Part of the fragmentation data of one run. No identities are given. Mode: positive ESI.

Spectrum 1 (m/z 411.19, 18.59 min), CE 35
  145.14 : 115
  146.19 : 85
  162.95 : 43
  283.18 : 723
  325.45 : 193
  349.88 : 51
  353.21 : 1000
  375.84 : 98
  394.00 : 459
  402.91 : 209

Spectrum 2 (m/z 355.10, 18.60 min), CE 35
  167.17 : 43
  189.14 : 85
  215.13 : 342
  233.06 : 378
  267.19 : 42
  291.20 : 168
  296.08 : 202
  318.32 : 67
  318.97 : 670
  336.58 : 180
  337.19 : 1000
  345.87 : 172

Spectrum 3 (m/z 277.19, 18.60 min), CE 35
  101.04 : 1000
  171.14 : 164
  231.20 : 233
  233.16 : 168
  259.02 : 50

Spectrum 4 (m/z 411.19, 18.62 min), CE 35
  125.19 : 63
  127.14 : 62
  145.06 : 854
  163.04 : 352
  249.12 : 52
  283.21 : 231
  325.43 : 64
  331.14 : 135
  349.06 : 54
  353.27 : 285
  357.07 : 43
  374.99 : 489
  392.36 : 140
  393.00 : 1000

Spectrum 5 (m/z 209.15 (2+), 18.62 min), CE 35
  129.08 : 162
  130.97 : 1000
  132.12 : 77
  175.24 : 72
  226.42 : 129
  227.20 : 574
  228.30 : 59
  243.19 : 85
  345.34 : 42

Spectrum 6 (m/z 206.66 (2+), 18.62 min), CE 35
  126.10 : 154
  130.06 : 1000
  131.09 : 74
  173.26 : 61
  189.20 : 53
  224.21 : 700
  225.29 : 109
  240.24 : 65
  341.27 : 57

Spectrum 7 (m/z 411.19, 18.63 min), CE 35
  283.17 : 807
  325.27 : 227
  353.21 : 1000
  394.02 : 74

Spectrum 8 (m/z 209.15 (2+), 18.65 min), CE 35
  128.19 : 52
  129.16 : 177
  130.13 : 202
  131.07 : 1000
  132.10 : 90
  175.22 : 50
  225.21 : 87
  226.25 : 203
  227.22 : 507
  228.21 : 76
  243.24 : 53
  345.32 : 48

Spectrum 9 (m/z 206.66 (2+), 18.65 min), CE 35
  126.17 : 172
  130.08 : 1000
  131.12 : 67
  173.16 : 65
  224.17 : 729
  225.23 : 97
  240.19 : 79
  341.23 : 68

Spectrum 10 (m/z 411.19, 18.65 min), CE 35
  125.19 : 69
  145.04 : 677
  163.04 : 307
  249.11 : 41
  271.18 : 213
  331.08 : 135
  348.97 : 42
  351.32 : 40
  357.05 : 65
  375.02 : 445
  392.38 : 147
  393.01 : 1000
  402.07 : 61

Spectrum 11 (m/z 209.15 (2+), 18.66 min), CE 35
  129.06 : 154
  131.03 : 1000
  132.03 : 109
  175.22 : 73
  227.16 : 659
  228.18 : 106
  243.11 : 68
  345.30 : 64

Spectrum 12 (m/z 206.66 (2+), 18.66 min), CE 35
  127.15 : 97
  128.21 : 155
  129.24 : 77
  130.13 : 689
  131.06 : 1000
  132.13 : 51
  174.21 : 60
  175.14 : 60
  224.18 : 65
  225.19 : 389
  226.24 : 653
  227.16 : 206
  241.24 : 48
  242.24 : 76
  343.33 : 43
  344.40 : 52

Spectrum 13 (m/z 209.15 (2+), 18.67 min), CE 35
  128.14 : 43
  129.11 : 146
  130.10 : 212
  131.10 : 1000
  132.05 : 105
  175.13 : 72
  225.28 : 96
  226.26 : 232
  227.23 : 601
  228.31 : 71
  243.21 : 63
  345.32 : 77

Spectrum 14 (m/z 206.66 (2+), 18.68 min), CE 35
  126.10 : 163
  130.08 : 1000
  131.13 : 69
  173.23 : 69
  224.21 : 713
  225.20 : 96
  240.24 : 89
  341.25 : 65

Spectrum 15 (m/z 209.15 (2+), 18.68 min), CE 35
  129.09 : 172
  131.04 : 1000
  132.05 : 119
  175.15 : 68
  227.12 : 718
  228.24 : 91
  243.14 : 84
  345.30 : 69

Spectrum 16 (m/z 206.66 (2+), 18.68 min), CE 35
  127.18 : 100
  128.10 : 151
  129.11 : 53
  130.12 : 686
  131.05 : 1000
  132.04 : 63
  174.15 : 51
  175.22 : 46
  224.35 : 73
  225.19 : 363
  226.22 : 606
  227.21 : 193
  242.16 : 72
  343.35 : 44
  344.28 : 42

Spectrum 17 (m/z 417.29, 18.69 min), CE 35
  286.10 : 109
  287.21 : 839
  329.31 : 238
  356.39 : 212
  357.24 : 1000

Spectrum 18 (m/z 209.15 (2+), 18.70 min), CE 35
  128.21 : 64
  129.10 : 160
  130.15 : 242
  131.07 : 1000
  132.06 : 90
  175.19 : 63
  225.20 : 95
  226.23 : 217
  227.21 : 545
  228.26 : 66
  243.15 : 65
  345.23 : 59

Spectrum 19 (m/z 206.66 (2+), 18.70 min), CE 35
  126.08 : 178
  130.08 : 1000
  131.13 : 65
  173.19 : 68
  224.21 : 714
  225.29 : 85
  240.20 : 90
  341.29 : 52

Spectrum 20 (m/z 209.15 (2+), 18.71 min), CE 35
  129.07 : 189
  131.07 : 1000
  132.12 : 117
  175.17 : 68
  227.19 : 740
  228.29 : 105
  243.28 : 104
  345.37 : 67

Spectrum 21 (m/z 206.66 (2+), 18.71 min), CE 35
  127.11 : 88
  128.15 : 146
  129.18 : 57
  130.11 : 732
  131.07 : 1000
  132.06 : 56
  174.22 : 56
  175.24 : 50
  224.38 : 96
  225.17 : 375
  226.19 : 655
  227.24 : 203
  241.13 : 48
  242.20 : 96
  243.18 : 40
  343.34 : 43
  344.23 : 62

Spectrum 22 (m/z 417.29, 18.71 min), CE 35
  286.14 : 90
  287.20 : 773
  329.20 : 232
  356.38 : 135
  357.29 : 1000

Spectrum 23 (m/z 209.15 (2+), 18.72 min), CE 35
  128.10 : 47
  129.09 : 123
  130.07 : 214
  131.06 : 1000
  132.17 : 110
  175.21 : 63
  225.28 : 105
  226.21 : 157
  227.20 : 577
  228.33 : 65
  243.30 : 61
  345.36 : 42

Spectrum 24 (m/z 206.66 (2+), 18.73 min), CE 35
  126.07 : 161
  130.03 : 1000
  131.08 : 65
  173.27 : 69
  224.23 : 692
  225.22 : 95
  240.25 : 76
  341.30 : 53

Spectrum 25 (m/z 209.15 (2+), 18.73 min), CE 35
  129.00 : 167
  131.07 : 1000
  132.08 : 117
  175.15 : 80
  226.42 : 43
  227.26 : 643
  228.18 : 102
  243.20 : 92
  345.32 : 47

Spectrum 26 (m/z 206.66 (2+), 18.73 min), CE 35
  127.19 : 112
  128.14 : 134
  129.19 : 50
  130.10 : 728
  131.10 : 1000
  174.16 : 47
  175.13 : 62
  224.35 : 97
  225.18 : 375
  226.18 : 662
  227.22 : 220
  241.21 : 44
  242.19 : 78
  343.33 : 44
  344.26 : 72

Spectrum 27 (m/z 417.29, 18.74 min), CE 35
  286.43 : 152
  287.20 : 756
  329.28 : 206
  356.39 : 173
  357.26 : 1000

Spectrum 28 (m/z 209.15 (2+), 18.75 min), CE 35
  129.12 : 142
  130.15 : 218
  131.07 : 1000
  132.13 : 87
  175.28 : 60
  225.21 : 115
  226.24 : 213
  227.26 : 623
  228.28 : 51
  243.17 : 72
  345.33 : 47

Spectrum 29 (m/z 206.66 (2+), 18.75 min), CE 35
  126.13 : 172
  130.07 : 1000
  131.18 : 86
  173.20 : 59
  224.22 : 720
  225.20 : 88
  240.26 : 82
  341.25 : 59

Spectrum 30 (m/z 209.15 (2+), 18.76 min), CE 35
  129.07 : 187
  131.05 : 1000
  132.09 : 107
  175.22 : 68
  227.20 : 713
  228.23 : 97
  243.25 : 79
  345.28 : 74

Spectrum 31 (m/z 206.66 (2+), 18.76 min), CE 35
  127.18 : 105
  128.11 : 130
  129.13 : 61
  130.10 : 770
  131.05 : 1000
  132.07 : 60
  174.17 : 55
  175.24 : 47
  224.31 : 104
  225.18 : 391
  226.21 : 693
  227.23 : 219
  241.18 : 45
  242.24 : 80
  343.24 : 54
  344.31 : 65

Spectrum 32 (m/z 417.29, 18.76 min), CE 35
  286.33 : 87
  287.21 : 747
  329.28 : 197
  356.41 : 139
  357.28 : 1000

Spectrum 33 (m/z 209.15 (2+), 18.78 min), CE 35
  128.14 : 49
  129.10 : 170
  130.13 : 249
  131.07 : 1000
  132.08 : 118
  175.18 : 69
  225.12 : 96
  226.13 : 167
  227.21 : 612
  228.22 : 63
  243.25 : 79
  345.38 : 46

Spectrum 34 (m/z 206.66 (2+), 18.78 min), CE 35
  126.08 : 177
  130.09 : 1000
  131.03 : 69
  173.13 : 55
  224.19 : 670
  225.31 : 87
  240.17 : 90
  341.29 : 69

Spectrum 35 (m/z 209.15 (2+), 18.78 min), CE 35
  129.05 : 190
  131.03 : 1000
  132.06 : 96
  175.13 : 61
  227.16 : 722
  228.21 : 100
  243.21 : 75
  345.29 : 65

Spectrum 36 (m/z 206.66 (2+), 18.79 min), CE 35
  126.96 : 124
  128.16 : 137
  129.43 : 83
  130.08 : 636
  131.05 : 1000
  132.17 : 47
  174.26 : 46
  175.26 : 52
  224.19 : 60
  225.30 : 415
  226.21 : 564
  227.26 : 228
  241.22 : 48
  242.14 : 73
  343.31 : 44
  344.28 : 55

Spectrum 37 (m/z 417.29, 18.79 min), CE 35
  286.41 : 135
  287.20 : 751
  329.28 : 210
  356.41 : 166
  357.25 : 1000

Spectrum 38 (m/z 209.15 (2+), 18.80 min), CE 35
  128.09 : 43
  129.08 : 162
  130.18 : 226
  131.05 : 1000
  132.12 : 97
  175.26 : 50
  225.32 : 111
  226.20 : 180
  227.17 : 558
  228.21 : 80
  243.26 : 71
  345.31 : 50

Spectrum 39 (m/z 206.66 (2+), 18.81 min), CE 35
  126.25 : 182
  130.06 : 1000
  131.09 : 89
  173.19 : 69
  224.25 : 666
  225.31 : 90
  240.25 : 92
  341.23 : 52

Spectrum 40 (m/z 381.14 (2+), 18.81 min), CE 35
  311.19 : 117
  319.59 : 81
  320.27 : 222
  358.01 : 42
  371.54 : 433
  372.21 : 1000
  639.17 : 48

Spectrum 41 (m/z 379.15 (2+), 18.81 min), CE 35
  309.30 : 105
  318.29 : 297
  370.01 : 1000
  370.69 : 106
  635.11 : 47

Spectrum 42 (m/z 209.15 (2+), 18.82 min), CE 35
  129.11 : 162
  131.05 : 1000
  132.08 : 113
  175.18 : 57
  227.20 : 720
  228.25 : 103
  243.18 : 88
  345.25 : 67

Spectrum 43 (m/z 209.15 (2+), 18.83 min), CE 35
  128.09 : 44
  129.07 : 158
  130.14 : 245
  131.07 : 1000
  132.07 : 91
  175.23 : 67
  225.22 : 103
  226.19 : 170
  227.18 : 560
  228.21 : 74
  243.26 : 74
  345.30 : 42

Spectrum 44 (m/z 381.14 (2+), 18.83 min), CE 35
  311.10 : 139
  319.98 : 319
  358.12 : 51
  371.51 : 498
  372.19 : 1000
  639.21 : 44

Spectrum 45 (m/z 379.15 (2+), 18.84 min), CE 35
  309.33 : 93
  318.31 : 259
  365.10 : 41
  370.07 : 1000
  370.76 : 113
  635.11 : 64

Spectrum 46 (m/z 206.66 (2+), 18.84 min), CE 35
  126.12 : 177
  130.06 : 1000
  131.07 : 67
  173.18 : 64
  189.11 : 49
  224.24 : 696
  225.30 : 90
  240.21 : 85
  341.28 : 69

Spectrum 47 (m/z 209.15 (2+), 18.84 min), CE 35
  129.04 : 192
  131.09 : 1000
  132.10 : 113
  175.20 : 71
  227.17 : 721
  228.19 : 85
  243.13 : 83
  287.09 : 44
  345.29 : 72

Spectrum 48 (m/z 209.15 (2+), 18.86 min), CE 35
  128.23 : 50
  129.08 : 149
  130.14 : 260
  131.09 : 1000
  132.06 : 94
  175.25 : 66
  225.15 : 113
  226.21 : 201
  227.22 : 575
  228.26 : 72
  243.20 : 76
  345.35 : 49

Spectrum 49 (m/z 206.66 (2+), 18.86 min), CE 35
  126.08 : 182
  130.05 : 1000
  131.10 : 81
  173.18 : 55
  189.15 : 60
  224.18 : 693
  225.21 : 87
  240.17 : 76
  341.26 : 56

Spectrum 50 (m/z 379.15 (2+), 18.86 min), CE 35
  309.17 : 60
  318.22 : 282
  356.28 : 40
  364.97 : 51
  370.01 : 1000
  370.79 : 91
  635.11 : 50

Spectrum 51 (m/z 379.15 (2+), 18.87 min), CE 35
  311.35 : 110
  319.55 : 108
  320.24 : 274
  358.19 : 47
  367.39 : 52
  371.55 : 482
  372.24 : 1000
  639.06 : 43

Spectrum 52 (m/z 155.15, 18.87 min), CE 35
  73.04 : 1000

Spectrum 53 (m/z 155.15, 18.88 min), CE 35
  72.99 : 1000

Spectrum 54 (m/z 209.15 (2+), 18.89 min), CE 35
  128.21 : 41
  129.11 : 156
  130.09 : 71
  131.06 : 1000
  132.08 : 69
  175.22 : 65
  226.37 : 149
  227.20 : 609
  228.29 : 52
  243.23 : 70
  345.32 : 49

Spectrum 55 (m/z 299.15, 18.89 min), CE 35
  165.05 : 1000
  281.18 : 212

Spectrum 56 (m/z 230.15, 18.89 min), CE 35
  100.05 : 463
  184.25 : 94
  212.11 : 1000

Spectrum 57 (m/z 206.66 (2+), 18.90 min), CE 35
  126.05 : 167
  130.04 : 1000
  131.08 : 73
  173.15 : 75
  189.08 : 76
  224.19 : 675
  225.14 : 89
  240.15 : 95
  341.28 : 62

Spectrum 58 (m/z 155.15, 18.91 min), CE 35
  73.03 : 1000
  74.14 : 47

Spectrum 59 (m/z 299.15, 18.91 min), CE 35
  165.06 : 1000
  281.14 : 198

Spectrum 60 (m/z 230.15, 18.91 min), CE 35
  100.05 : 473
  184.20 : 91
  212.12 : 1000

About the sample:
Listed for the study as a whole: Physcomitrium patens, blank sample
Mass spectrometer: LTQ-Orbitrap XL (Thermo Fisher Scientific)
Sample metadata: strain: Gransden; tissue: gametophore; treatment: 15N treatment; organism: Physcomitrium patens
Project: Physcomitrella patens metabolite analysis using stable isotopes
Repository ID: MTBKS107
